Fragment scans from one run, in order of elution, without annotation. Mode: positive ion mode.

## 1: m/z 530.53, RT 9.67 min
226.95  100%
530.53  25%
362.92  23%
158.97  17%
430.92  14%
483.13  13%
258.29  13%
227.96  12%
227.09  11%
107.97  10%
420.84  10%
396.92  9%
486.40  9%
366.37  9%
510.50  9%
463.20  9%
486.36  8%
530.48  8%
174.10  8%
432.05  8%
528.53  8%

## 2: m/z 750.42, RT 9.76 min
709.38  100%
710.38  50%
711.38  48%
712.38  20%
713.39  4%
226.95  4%
693.35  3%
750.40  3%
430.91  2%

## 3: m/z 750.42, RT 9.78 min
709.38  100%
711.38  52%
710.38  51%
712.38  21%
713.39  4%
693.35  4%
750.41  3%
695.35  2%

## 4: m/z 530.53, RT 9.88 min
530.53  100%
226.95  44%
430.91  10%
528.54  7%
362.93  6%
158.97  6%
266.29  4%
398.36  4%
294.95  4%
263.61  4%
205.12  3%
247.13  3%
366.90  3%
460.78  3%
463.89  3%
484.78  3%
509.44  3%
528.44  3%
55.66  3%
117.00  3%
430.97  3%
228.95  3%
489.49  3%
491.31  3%
496.31  3%
227.96  3%
261.02  3%
277.20  3%
318.20  3%
330.31  3%
527.82  3%
268.94  2%
527.48  2%
530.37  2%

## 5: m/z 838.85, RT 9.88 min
226.95  100%
566.89  43%
158.97  28%
702.87  23%
362.93  22%
294.94  16%
634.87  14%
430.91  11%
567.89  9%
498.90  9%
838.83  7%
471.18  7%
801.33  6%
819.59  6%
321.13  6%
227.96  6%
424.30  5%
542.95  5%
838.88  5%
799.02  5%
436.86  5%
432.91  5%
500.90  5%
652.69  5%
704.86  5%
228.96  5%
334.27  5%
456.85  5%
587.56  5%
335.13  5%
273.15  4%
770.86  4%
800.31  4%
635.87  4%
771.87  4%
373.17  4%

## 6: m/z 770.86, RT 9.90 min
226.95  100%
158.97  24%
498.90  24%
362.93  20%
634.88  17%
430.92  14%
566.89  14%
473.07  11%
289.09  9%
417.01  9%
294.95  9%
474.08  7%
275.16  6%
132.26  6%
227.95  6%
169.12  5%
65.52  5%
294.76  5%
108.08  5%
228.95  4%
252.87  4%
431.93  4%
468.50  4%
702.87  4%
767.51  4%
229.52  4%
232.05  4%
431.90  4%
703.85  4%
124.48  4%
221.35  4%
248.50  4%
464.77  4%
635.88  4%
345.16  4%
397.22  4%

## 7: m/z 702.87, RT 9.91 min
226.95  100%
430.91  66%
158.96  46%
362.93  42%
498.90  27%
431.91  17%
189.16  13%
147.11  13%
294.94  11%
566.89  11%
345.17  11%
699.48  10%
346.16  10%
401.22  10%
437.87  9%
361.15  9%
289.09  8%
698.99  8%
432.90  8%
634.88  8%
515.26  8%
567.88  8%
243.94  7%
418.20  7%
490.85  7%
191.07  7%
524.82  7%
149.10  7%
288.90  7%
409.09  7%
190.90  7%
402.23  7%
595.02  6%
633.58  6%
146.60  6%
369.08  6%

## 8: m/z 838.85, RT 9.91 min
226.95  100%
702.86  26%
566.89  25%
634.88  23%
362.93  17%
430.92  16%
158.97  14%
160.97  8%
498.91  8%
567.90  8%
294.95  8%
770.87  7%
568.90  7%
499.91  7%
838.55  6%
268.97  5%
52.94  5%
791.64  5%
838.84  5%
133.06  5%
836.46  5%
329.18  5%
636.88  5%
298.97  4%
522.62  4%
835.29  4%
402.86  4%
431.99  4%
701.51  4%
703.84  4%
799.31  4%
812.87  4%
333.15  4%
362.30  4%
556.86  4%
569.93  4%

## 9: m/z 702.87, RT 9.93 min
226.95  100%
430.91  81%
158.96  38%
362.93  31%
566.89  26%
345.16  18%
289.10  13%
498.91  13%
401.23  11%
431.92  10%
636.89  10%
432.92  9%
294.94  7%
148.12  7%
634.88  7%
101.56  6%
702.74  6%
295.95  6%
306.07  6%
388.85  6%
147.12  6%
418.19  5%
227.97  5%
365.12  5%
618.60  5%
346.17  5%
417.20  5%
635.90  5%
672.49  5%
702.85  5%
322.26  5%
364.93  5%
251.15  5%
699.33  5%
159.97  5%
174.94  5%

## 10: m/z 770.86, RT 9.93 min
226.95  100%
498.90  24%
430.91  24%
158.96  20%
566.88  15%
634.88  15%
362.93  10%
360.95  10%
417.01  9%
147.28  5%
474.07  5%
345.16  5%
473.08  5%
147.12  5%
375.16  5%
767.54  5%
437.86  5%
372.96  5%
770.53  5%
702.87  4%
567.86  4%
45.48  4%
249.64  4%
568.90  4%
608.81  4%
341.20  4%
267.16  4%
529.16  4%
634.96  4%
661.56  4%
294.95  4%
431.91  4%
467.81  4%
732.53  4%
771.05  4%
214.50  4%

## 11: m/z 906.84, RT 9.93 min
226.95  100%
634.88  43%
702.87  39%
362.92  38%
770.84  38%
158.96  26%
498.90  22%
430.91  21%
227.96  14%
566.89  13%
265.96  12%
635.86  11%
327.24  10%
838.85  10%
404.92  10%
516.27  9%
771.87  9%
138.68  9%
628.26  9%
601.07  9%
903.55  9%
294.94  9%
303.14  9%
435.24  9%
690.56  8%
702.99  8%
481.19  8%
438.50  8%
523.59  8%
660.83  8%
839.83  8%
73.79  8%
231.13  8%
606.31  8%
703.86  8%
90.98  7%

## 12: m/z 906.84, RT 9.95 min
226.95  100%
362.93  73%
770.86  71%
634.87  43%
906.83  42%
430.91  34%
566.89  23%
838.85  23%
702.87  20%
498.90  19%
771.86  15%
294.94  15%
158.97  14%
839.83  14%
363.93  11%
772.85  11%
870.34  11%
439.51  11%
227.96  10%
567.89  10%
311.29  10%
316.21  10%
521.25  10%
839.36  10%
896.43  10%
352.90  10%
879.95  10%
258.89  9%
659.81  9%
803.49  9%
904.64  9%
229.79  9%
641.18  9%
732.97  9%
431.91  9%
438.49  9%

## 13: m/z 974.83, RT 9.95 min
226.95  100%
362.92  49%
702.87  34%
838.83  31%
430.92  24%
566.88  22%
158.97  20%
634.88  19%
498.90  18%
770.86  15%
438.61  12%
464.87  12%
441.31  11%
62.97  11%
112.85  10%
466.53  9%
508.53  9%
506.33  9%
355.26  9%
809.56  9%
372.95  9%
469.32  9%
432.91  8%
906.83  8%
390.87  8%
435.06  8%
465.21  8%
852.28  8%
861.60  8%
469.36  8%
754.71  8%
796.81  8%
908.75  7%
940.84  7%
972.76  7%
494.57  7%

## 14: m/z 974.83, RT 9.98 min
226.95  100%
702.87  35%
430.92  35%
362.92  29%
838.85  20%
634.89  19%
294.94  14%
158.96  12%
566.89  10%
465.39  10%
498.91  9%
175.08  9%
771.85  9%
906.81  8%
508.56  8%
771.89  8%
336.95  8%
366.23  7%
974.80  7%
472.94  7%
599.89  7%
705.47  7%
51.22  7%
295.51  7%
466.52  7%
162.94  7%
164.89  7%
448.31  7%
607.24  7%
635.91  7%
353.24  7%
431.94  7%
735.13  7%
315.18  7%
615.26  7%
705.43  7%

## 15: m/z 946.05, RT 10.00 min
438.50  100%
439.51  34%
226.95  25%
441.30  10%
362.93  7%
430.91  6%
242.93  6%
440.51  5%
676.86  5%
941.63  5%
227.96  5%
158.97  4%
566.88  4%
442.30  4%
498.91  3%
378.90  3%
509.59  3%
945.66  3%
744.87  3%
812.84  3%
266.52  3%
906.84  2%
833.82  2%
294.94  2%
456.84  2%
829.77  2%
719.89  2%
780.51  2%
943.82  2%
436.91  2%
446.90  2%
634.88  2%
750.57  2%
944.00  2%
587.01  2%
771.39  2%

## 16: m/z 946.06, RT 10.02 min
438.50  100%
439.51  50%
226.95  24%
158.96  21%
442.30  16%
431.91  14%
651.05  12%
490.43  11%
635.84  11%
204.98  11%
243.93  10%
438.97  10%
515.88  10%
943.97  10%
552.32  9%
648.56  9%
818.87  9%
523.62  9%
663.40  9%
220.20  9%
404.92  9%
915.55  9%
74.00  8%
268.85  8%
430.92  8%
439.19  8%
440.51  8%
631.23  8%
264.93  8%
420.86  8%
669.45  8%
742.46  8%
391.21  8%
544.98  8%
939.56  8%
362.94  8%

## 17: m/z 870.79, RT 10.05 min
226.95  100%
566.88  81%
430.91  65%
593.28  50%
594.28  25%
702.86  24%
634.87  23%
533.25  22%
867.56  21%
833.29  21%
362.93  20%
158.96  14%
498.90  14%
625.79  14%
635.89  14%
830.31  13%
832.28  13%
838.83  13%
488.87  12%
596.29  12%
108.08  11%
228.14  11%
760.77  11%
557.15  10%
268.95  10%
365.14  10%
522.60  10%
619.00  10%
830.27  10%
235.13  9%
368.98  9%
437.20  9%
737.16  9%
831.30  9%
524.85  9%
591.40  9%

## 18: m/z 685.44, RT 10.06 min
685.43  100%
158.96  12%
619.51  9%
235.06  7%
430.91  7%
407.34  6%
620.46  6%
217.08  5%
635.90  5%
244.14  5%
226.95  5%
596.53  5%
640.52  5%
397.43  5%
484.97  5%
498.89  5%
161.13  4%
264.21  4%
615.47  4%
634.86  4%
616.76  4%

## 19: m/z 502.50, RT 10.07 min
502.49  100%
500.51  33%
226.95  20%
227.96  19%
388.85  17%
263.13  12%
216.93  11%
499.36  11%
184.89  11%
499.30  10%
322.88  10%
502.59  9%
156.95  9%
294.94  9%
158.97  8%
362.92  8%
460.89  8%
463.85  8%
182.90  8%
276.93  7%
296.93  7%
488.30  7%
228.96  7%
500.37  5%

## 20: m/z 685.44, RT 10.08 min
685.44  100%
226.95  3%
566.88  1%
552.34  1%
619.52  1%
158.96  1%
664.46  1%
683.44  1%
460.81  1%
685.61  1%
652.89  1%
663.57  1%
230.93  1%
267.01  1%
243.94  1%
498.90  1%
657.07  1%
423.31  1%
434.97  1%
531.51  1%
447.90  1%
434.30  1%
508.55  1%
681.74  1%

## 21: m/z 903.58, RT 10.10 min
226.95  100%
634.88  35%
362.93  30%
770.85  26%
903.56  18%
566.89  14%
158.96  14%
430.91  14%
576.28  11%
702.87  11%
396.42  10%
899.73  10%
401.16  10%
838.86  10%
498.91  9%
606.29  9%
309.90  9%
635.89  8%
744.87  8%
244.18  8%
394.41  8%
521.25  8%
227.92  8%
294.88  8%
355.89  7%
454.31  7%
459.36  7%
661.28  7%
882.21  7%
886.56  7%
900.71  7%
404.91  7%
901.80  7%
420.88  7%
520.25  7%
248.94  7%

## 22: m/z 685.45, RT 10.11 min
685.44  100%

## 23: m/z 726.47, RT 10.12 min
685.44  100%
686.44  44%
687.44  12%

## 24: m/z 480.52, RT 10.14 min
480.51  100%
256.26  19%
257.27  8%
326.35  8%
228.23  6%
107.97  6%
259.90  5%
478.78  5%
230.23  5%
437.23  5%
244.93  4%
324.34  4%
226.25  4%
365.19  4%
363.86  4%
478.50  4%
116.11  4%
242.28  4%
477.53  4%
478.17  3%
480.28  3%
312.33  3%

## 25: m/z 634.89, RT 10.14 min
226.95  100%
362.93  83%
430.91  75%
158.96  34%
498.90  31%
566.88  14%
569.39  13%
363.93  13%
505.88  12%
634.88  12%
200.95  11%
631.43  10%
159.14  10%
236.04  9%
599.89  9%
294.94  8%
501.00  8%
428.93  8%
502.47  8%
499.03  8%
598.89  8%
226.73  7%
321.10  7%
431.91  5%
632.46  5%

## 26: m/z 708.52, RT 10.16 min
495.27  100%
708.51  93%
663.45  66%
551.33  61%
664.46  47%
496.27  24%
552.33  20%
607.39  16%
439.21  14%
440.20  13%
608.40  13%
669.46  11%
665.48  11%
687.48  11%
422.31  10%
345.18  10%
441.21  10%
706.41  10%
383.15  9%
666.46  9%
189.75  8%
341.27  8%
665.00  8%
401.28  8%
509.01  7%
704.39  7%
226.95  7%
272.09  7%
296.95  7%
367.07  7%
609.40  7%
705.43  7%
667.37  6%
402.23  6%
466.69  6%
479.83  6%

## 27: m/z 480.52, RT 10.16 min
480.51  100%
256.26  16%
228.23  8%
257.27  4%
149.13  4%
226.95  4%
254.28  3%
395.20  3%
313.34  3%
177.02  3%
125.09  3%
438.96  3%
179.97  3%
184.88  3%
413.26  3%
448.06  3%
109.10  2%
106.96  2%
276.98  2%
238.25  2%
449.06  2%
480.73  2%
441.30  2%
242.28  2%
229.24  2%

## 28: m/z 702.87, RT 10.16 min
430.91  100%
226.95  90%
158.97  42%
362.92  28%
566.89  21%
663.44  16%
498.90  15%
431.92  11%
685.42  10%
495.26  9%
432.91  9%
290.11  8%
431.98  7%
318.94  7%
147.12  7%
346.16  7%
363.14  7%
405.14  7%
88.95  7%
224.93  7%
526.99  7%
664.44  6%
699.00  6%
115.92  6%
160.97  6%
294.93  6%
401.24  6%
189.16  6%
330.89  6%
616.37  6%
527.44  6%
225.95  5%
417.20  5%
567.88  5%
324.09  5%
345.17  5%

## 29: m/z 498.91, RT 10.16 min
226.95  100%
362.93  27%
496.58  18%
495.57  15%
158.97  15%
294.94  11%
430.93  10%
227.95  8%
497.38  6%
496.83  5%
252.88  5%
497.31  5%
161.08  4%
427.72  4%
496.31  4%
229.62  4%
363.94  4%
429.38  4%
295.09  4%
184.89  4%
241.26  4%
258.25  4%
388.85  4%
494.55  3%

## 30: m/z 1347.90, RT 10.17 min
685.43  100%
686.44  49%
687.44  15%
1347.88  14%
226.95  10%
430.92  4%
498.89  4%
703.44  3%
688.13  3%
1179.78  3%
1016.84  3%
1293.05  3%
566.88  2%
612.46  2%
727.46  2%
844.11  2%
690.27  2%
294.93  2%
726.46  2%
492.25  2%
867.25  2%
1131.24  2%
897.64  2%
592.80  2%
1210.75  2%

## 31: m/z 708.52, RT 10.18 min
708.51  100%
663.46  86%
551.33  77%
495.27  61%
496.27  35%
664.46  32%
439.20  30%
705.42  27%
289.10  20%
440.20  19%
226.95  18%
687.47  13%
497.28  13%
552.33  12%
706.47  12%
607.39  12%
665.45  10%
609.40  10%
704.43  10%
180.03  9%
158.97  9%
352.22  9%
608.38  9%
500.96  8%
641.17  8%
384.15  8%
665.55  8%
251.05  8%
668.33  8%
160.96  8%
640.27  7%
651.89  7%
663.33  7%
706.13  7%
439.89  7%
628.42  7%

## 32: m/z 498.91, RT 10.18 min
226.95  100%
158.96  42%
294.94  14%
495.57  14%
496.56  11%
496.82  9%
362.93  8%
227.96  7%
90.97  6%
294.14  6%
455.33  5%
159.97  5%
71.82  5%
187.86  5%
211.10  4%
265.95  4%
254.29  4%
319.73  4%
479.25  4%
496.78  4%
362.36  4%
364.91  4%
430.91  4%
440.85  4%
176.97  4%
395.44  3%
499.27  3%

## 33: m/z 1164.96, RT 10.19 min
685.43  100%
686.44  40%
226.95  14%
502.51  14%
687.43  13%
685.54  9%
498.90  9%
503.50  8%
1164.94  8%
508.57  8%
663.47  7%
499.90  6%
688.44  6%
362.92  6%
705.95  6%
702.85  6%
198.96  5%
500.51  5%
500.91  5%
592.45  5%
983.82  5%
1035.08  5%
866.41  5%
509.59  4%
574.42  4%
722.71  4%
352.91  4%
1124.70  4%
504.33  4%
505.52  4%
310.92  4%
452.24  4%
1102.80  4%
566.80  4%
661.38  4%
678.85  4%

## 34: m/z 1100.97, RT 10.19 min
438.51  100%
226.95  48%
439.50  46%
685.44  10%
1100.97  10%
400.46  9%
438.59  9%
440.52  9%
686.44  9%
277.17  9%
688.89  8%
243.95  8%
694.80  8%
838.87  8%
362.93  7%
420.77  7%
1003.79  7%
357.03  7%
601.19  7%
639.29  7%
666.82  7%
803.81  7%
828.81  7%
216.92  7%
430.91  7%
671.49  7%
227.95  7%
435.03  7%
635.50  7%
1036.73  7%
1053.92  7%
420.91  7%
421.90  7%
439.38  7%
374.79  6%
964.91  6%

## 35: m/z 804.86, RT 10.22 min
146.12  100%
226.95  21%
430.92  12%
147.12  4%
100.12  4%
362.92  4%
634.88  4%
140.65  3%
551.31  3%
146.33  3%
189.08  3%
351.23  3%
228.95  3%
349.25  3%
498.90  3%
463.32  3%
100.20  3%
736.92  3%
57.39  3%
118.12  3%
366.92  3%
566.88  3%
158.96  3%
263.16  3%
709.38  3%
515.88  2%
207.10  2%
297.11  2%
361.83  2%
717.33  2%
356.06  2%
432.93  2%
474.30  2%
494.29  2%
690.79  2%
716.28  2%

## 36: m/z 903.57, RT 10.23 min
226.95  100%
903.56  67%
702.86  41%
430.91  36%
634.87  28%
520.25  28%
158.96  27%
498.90  26%
606.28  26%
575.27  22%
362.93  20%
770.85  17%
521.25  17%
566.89  13%
770.67  13%
460.22  13%
492.26  12%
589.32  12%
294.94  12%
883.66  12%
292.98  12%
903.67  12%
527.83  11%
635.87  11%
612.28  11%
886.56  11%
459.21  10%
570.95  10%
227.96  10%
352.91  10%
515.24  10%
789.28  10%
439.51  10%
298.49  10%
431.94  10%
487.59  10%

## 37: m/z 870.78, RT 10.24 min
226.95  100%
592.27  30%
593.28  30%
158.97  28%
430.91  26%
362.93  18%
533.25  18%
498.91  17%
534.26  15%
566.89  14%
559.31  12%
431.95  12%
90.97  12%
430.86  11%
830.29  10%
209.20  9%
751.84  9%
705.88  9%
804.84  9%
865.75  9%
70.97  9%
227.95  9%
571.42  9%
834.29  9%
867.71  9%
200.96  9%
242.93  9%
488.80  9%
736.53  9%
226.98  8%
534.30  8%
856.59  8%
541.77  8%
624.78  8%
732.96  8%
867.16  8%

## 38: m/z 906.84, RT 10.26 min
226.95  100%
903.57  54%
904.56  39%
362.93  34%
520.25  27%
770.84  19%
634.87  18%
521.26  17%
606.28  16%
607.28  15%
430.91  15%
702.86  14%
158.96  12%
533.26  12%
574.25  12%
505.16  11%
478.23  10%
575.27  10%
460.22  10%
519.23  10%
593.28  10%
746.92  10%
498.90  10%
515.24  10%
492.25  10%
505.23  9%
853.53  9%
487.22  9%
245.13  8%
547.27  8%
363.94  8%
566.88  8%
294.94  8%
453.21  8%
488.79  8%
505.36  8%

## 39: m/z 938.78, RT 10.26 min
226.95  100%
770.84  33%
430.91  29%
277.17  26%
362.92  22%
634.88  16%
566.88  13%
199.41  12%
278.18  11%
771.07  11%
158.96  10%
273.09  10%
275.16  10%
686.43  10%
520.25  9%
130.49  9%
488.77  9%
802.85  9%
612.28  9%
710.40  9%
826.79  9%
843.84  9%
525.22  8%
590.61  8%
498.90  8%
850.74  8%
274.10  8%
281.18  8%
353.10  8%
301.18  8%
328.91  8%
488.82  8%
499.90  8%
769.85  8%
277.14  7%
294.94  7%

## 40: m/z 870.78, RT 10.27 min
226.95  100%
430.91  46%
566.89  42%
593.27  33%
158.96  32%
594.27  24%
592.26  19%
362.92  16%
498.90  15%
634.87  15%
868.58  15%
319.22  12%
109.10  12%
352.84  11%
702.88  11%
481.53  11%
282.89  10%
292.97  10%
473.22  10%
227.95  9%
306.20  9%
363.92  9%
394.37  9%
613.21  9%
755.43  9%
783.80  9%
838.91  9%
111.08  8%
370.16  8%
493.31  8%
595.28  8%
204.09  8%
311.01  8%
868.77  8%
624.93  8%
300.14  8%

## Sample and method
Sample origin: Cyanobacteria
Mass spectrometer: maXis
Preparation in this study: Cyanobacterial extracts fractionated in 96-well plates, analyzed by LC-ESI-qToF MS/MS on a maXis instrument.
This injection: method: LC-ESI-qToF MS/MS, maXis
Dataset: Cyanobacteria
